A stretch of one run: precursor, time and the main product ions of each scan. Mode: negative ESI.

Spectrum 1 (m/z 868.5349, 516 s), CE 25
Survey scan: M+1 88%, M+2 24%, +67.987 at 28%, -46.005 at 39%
89.024/3; 110.131/3
112.985/100; 179.035/2
249.222/2; 279.237/4
343.263/3; 684.803/2
725.049/3; 788.280/3
868.528/3

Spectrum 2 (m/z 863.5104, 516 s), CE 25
113.978/7; 146.961/21
174.956/100; 255.236/7
267.234/83; 268.237/45
283.245/21; 327.234/56
328.237/51; 350.777/8
361.862/8; 803.549/58

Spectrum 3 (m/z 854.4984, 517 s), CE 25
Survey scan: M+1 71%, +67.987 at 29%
99.857/9; 101.024/12
119.131/9; 138.895/10
207.147/10; 279.234/85
283.244/61; 327.235/100
334.055/10; 345.245/83
466.330/48; 476.277/16
786.513/50; 794.575/63

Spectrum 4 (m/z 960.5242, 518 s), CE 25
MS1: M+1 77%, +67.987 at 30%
112.985/100; 178.871/3
180.973/8; 190.232/3
262.308/3; 301.946/5
326.204/4; 341.018/4
419.364/4; 840.542/4
909.076/4

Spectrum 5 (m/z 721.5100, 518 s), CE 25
78.958/4; 114.886/3
152.996/9; 195.214/3
217.883/3; 242.094/3
255.234/100; 281.249/13
303.235/3; 417.246/5
567.417/4; 661.530/10
721.501/18

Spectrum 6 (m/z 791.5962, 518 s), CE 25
78.958/18; 102.956/14
168.043/27; 253.219/25
279.235/29; 280.235/17
281.251/18; 282.252/20
301.219/25; 303.232/41
304.238/34; 329.251/11
375.231/55; 376.233/49
624.092/10; 661.584/11
704.482/20; 731.574/100
741.530/13

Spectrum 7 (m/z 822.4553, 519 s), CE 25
78.958/18; 91.035/11
115.941/13; 152.995/57
241.013/35; 248.830/11
253.218/100; 255.233/30
256.237/14; 269.250/18
269.760/10; 270.253/27
281.249/53; 283.266/47
284.270/32; 301.951/22
327.234/17; 328.237/15
392.946/12; 405.240/11
406.249/15; 417.245/22
435.249/11; 469.225/10
686.480/40; 721.487/21
754.467/19

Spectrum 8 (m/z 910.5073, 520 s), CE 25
78.958/10; 82.011/8
112.985/100; 136.060/10
152.995/22; 154.076/9
180.973/14; 241.012/46
253.756/9; 255.234/13
436.772/11; 842.473/14

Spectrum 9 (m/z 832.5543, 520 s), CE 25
78.958/24; 102.956/15
112.986/11; 152.996/47
175.991/11; 181.938/12
281.250/100; 283.244/20
301.219/23; 327.236/84
417.244/44; 435.254/16
558.968/12; 702.308/13
745.488/32; 772.537/46

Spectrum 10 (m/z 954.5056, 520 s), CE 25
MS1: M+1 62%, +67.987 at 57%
104.095/5; 146.960/27
174.956/100; 236.821/7
278.723/6; 434.019/7

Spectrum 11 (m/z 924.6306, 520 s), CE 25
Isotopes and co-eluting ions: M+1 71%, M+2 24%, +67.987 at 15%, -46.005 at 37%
89.024/47; 101.024/47
113.024/17; 119.034/23
143.035/24; 161.046/43
179.056/69; 188.025/17
582.495/17; 672.546/18
815.105/20; 878.628/100
905.235/19

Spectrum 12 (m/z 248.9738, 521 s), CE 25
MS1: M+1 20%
77.077/1; 112.985/17
180.912/1; 248.974/100

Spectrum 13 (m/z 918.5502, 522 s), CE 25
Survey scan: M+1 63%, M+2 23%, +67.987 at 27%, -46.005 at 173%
112.985/100; 275.968/3
513.725/4; 588.133/4
623.507/4; 728.768/3
860.550/8

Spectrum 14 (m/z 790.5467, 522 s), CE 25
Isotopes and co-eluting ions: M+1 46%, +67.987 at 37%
78.958/5; 136.085/1
168.042/7; 176.105/2
203.181/4; 224.070/4
227.202/2; 253.218/10
257.228/19; 279.234/16
281.250/77; 301.218/100
303.235/13; 327.232/2
355.265/2; 375.231/14
393.243/4; 488.326/2
506.328/8; 703.477/4
737.096/1; 740.526/3
790.545/22

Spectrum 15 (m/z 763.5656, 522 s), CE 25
78.958/7; 122.985/2
168.043/26; 213.185/1
224.070/2; 227.202/27
228.206/13; 241.218/32
242.221/19; 253.218/42
254.222/28; 255.233/2
267.234/27; 268.237/19
281.250/1; 301.217/2
329.249/4; 330.253/4
452.280/1; 453.285/2
466.295/2; 479.300/1
702.514/3; 703.529/100

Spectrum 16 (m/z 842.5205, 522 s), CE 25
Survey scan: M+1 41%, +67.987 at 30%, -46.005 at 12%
109.973/3; 112.985/100
114.030/3; 269.248/7
281.249/4; 301.218/3
321.077/3; 439.063/4
532.265/5

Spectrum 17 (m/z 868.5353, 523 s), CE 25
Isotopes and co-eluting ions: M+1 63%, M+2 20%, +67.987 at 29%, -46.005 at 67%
112.985/100; 137.053/3
165.957/2; 230.198/2
475.206/3; 604.392/3
740.526/3; 751.235/2
862.358/2

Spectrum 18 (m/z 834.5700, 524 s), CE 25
78.958/34; 152.995/69
166.212/6; 223.001/14
241.013/42; 255.234/48
256.237/21; 257.235/6
271.828/6; 279.233/44
280.237/40; 281.250/100
282.255/7; 283.244/22
297.041/7; 301.904/12
327.234/51; 329.249/32
379.383/6; 391.228/19
392.230/15; 417.242/50
435.251/27; 464.315/14
465.245/8; 553.283/16
747.500/48; 774.545/39

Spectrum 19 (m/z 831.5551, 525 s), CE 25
112.985/100; 113.989/3
168.044/1; 170.099/1
237.923/2; 253.219/2
346.829/1; 367.837/2
420.259/1; 703.535/7
763.513/2

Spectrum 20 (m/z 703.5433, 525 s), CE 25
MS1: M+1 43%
78.958/24; 168.043/75
224.069/2; 227.202/14
228.206/8; 239.203/1
241.218/25; 242.221/15
253.218/46; 254.222/31
267.234/18; 268.237/14
453.287/1; 466.296/1
467.297/2; 703.540/100

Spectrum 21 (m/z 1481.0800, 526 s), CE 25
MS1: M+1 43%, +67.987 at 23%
78.958/9; 168.027/4
168.043/21; 211.258/5
227.204/10; 241.219/20
253.218/39; 254.223/8
267.235/15; 329.252/7
702.508/33; 703.538/100
762.518/5; 1062.145/5

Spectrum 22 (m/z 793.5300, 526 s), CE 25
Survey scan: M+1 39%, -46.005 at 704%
78.958/33; 130.004/8
190.833/8; 215.228/8
229.161/11; 253.219/16
301.948/16; 302.225/10
377.248/100; 378.251/66
395.259/21; 396.263/12
706.489/34; 793.532/48

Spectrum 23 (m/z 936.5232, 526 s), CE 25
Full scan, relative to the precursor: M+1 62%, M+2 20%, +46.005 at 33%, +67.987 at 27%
97.055/5; 112.985/100
180.973/9; 241.013/10
281.250/11; 282.254/6
301.905/7; 361.447/6
375.988/5; 419.164/6

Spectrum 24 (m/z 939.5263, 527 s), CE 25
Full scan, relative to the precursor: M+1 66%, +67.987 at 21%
152.995/10; 241.012/23
269.249/16; 303.234/22
405.242/12; 567.297/8
871.537/100

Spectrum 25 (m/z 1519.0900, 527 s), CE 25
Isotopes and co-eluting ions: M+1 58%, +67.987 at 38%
86.901/10; 100.510/12
103.487/9; 104.377/9
168.042/20; 241.218/10
253.218/58; 254.223/15
255.235/19; 277.220/20
279.235/22; 294.982/11
410.848/10; 528.253/11
606.256/10; 702.512/21
703.540/100; 740.523/22
741.531/18

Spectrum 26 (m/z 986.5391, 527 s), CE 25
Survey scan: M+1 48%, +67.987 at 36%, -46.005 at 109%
88.881/10; 112.985/100
133.716/9; 146.744/10
833.614/12

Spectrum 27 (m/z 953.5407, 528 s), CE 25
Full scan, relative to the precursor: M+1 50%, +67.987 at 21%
152.995/9; 223.001/5
241.012/25; 281.250/27
301.908/8; 305.251/22
417.243/14; 579.297/10
885.554/100

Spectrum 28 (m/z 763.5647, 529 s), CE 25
78.958/10; 122.985/3
168.043/38; 227.202/7
228.206/3; 239.203/3
240.205/1; 241.218/19
242.221/12; 253.218/44
254.221/27; 255.234/2
267.234/11; 268.238/6
329.252/1; 467.304/2
668.323/1; 702.514/2
703.537/100

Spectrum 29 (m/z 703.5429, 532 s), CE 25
78.958/22; 168.043/80
224.069/3; 227.202/9
228.206/5; 239.203/11
240.205/7; 241.218/37
242.221/23; 253.218/68
254.221/47; 255.233/7
256.237/4; 267.234/11
268.237/9; 466.297/2
467.299/2; 479.298/2
575.468/1; 594.616/1
703.539/100

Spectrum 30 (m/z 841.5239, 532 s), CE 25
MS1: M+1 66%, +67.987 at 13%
132.889/2; 281.250/100
301.903/4; 374.209/2
407.446/2; 773.538/34
773.863/2

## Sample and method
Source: Homo sapiens
MS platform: ABI Sciex 6600 TripleTOF
Strain: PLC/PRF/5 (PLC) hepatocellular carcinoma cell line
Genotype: circLARP2 knockout
Material: Cultured cells
Run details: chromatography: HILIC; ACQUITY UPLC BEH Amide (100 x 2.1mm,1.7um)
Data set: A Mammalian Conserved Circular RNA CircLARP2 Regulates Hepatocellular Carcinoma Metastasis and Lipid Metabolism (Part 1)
